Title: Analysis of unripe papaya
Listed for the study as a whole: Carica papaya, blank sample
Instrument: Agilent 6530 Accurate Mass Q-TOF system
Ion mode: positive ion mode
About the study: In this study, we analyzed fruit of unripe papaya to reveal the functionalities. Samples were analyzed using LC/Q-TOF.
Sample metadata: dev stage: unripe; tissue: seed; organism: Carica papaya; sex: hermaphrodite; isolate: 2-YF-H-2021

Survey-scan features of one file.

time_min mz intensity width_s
13.35 384.243 1.3e3 1
13.36 130.964 1.4e3 21
13.38 158.000 1.5e3 13
13.38 384.248 1.3e3 4
13.38 135.100 1.2e3 15
13.41 122.965 1.3e3 4
13.41 130.966 1.3e3 3
13.43 334.140 1.6e3 3
13.43 383.080 3.5e3 9
13.44 177.029 3.5e3 8
13.45 198.062 2.0e3 7
13.45 419.243 1.5e3 17
13.45 163.059 3.1e3 7
13.45 145.048 2.4e3 7
13.45 170.046 1.6e3 6
13.45 128.025 1.4e3 11
13.46 189.554 2.1e3 9
13.46 148.075 1.5e3 9
13.47 384.081 1.3e3 5
13.47 182.980 1.3e3 2
13.47 135.043 3.3e3 8
13.47 169.542 1.6e3 9
13.47 334.138 1.5e3 3
13.48 399.057 1.3e3 10
13.48 316.107 2.7e3 6
13.49 149.951 2.9e3 18
13.50 147.040 1.3e3 4
13.50 170.044 1.3e3 5
13.51 299.096 3.6e3 6
13.52 175.974 1.2e3 2
13.53 198.061 1.5e3 2
13.53 128.024 1.2e3 20
13.54 136.060 2.0e3 7
13.54 434.233 2.2e3 10
13.55 434.240 2.4e3 3
13.56 300.094 1.4e3 4
13.57 223.986 1.2e3 15
13.57 143.000 2.5e3 2
13.58 151.948 1.7e3 7
13.65 130.964 1.5e3 25
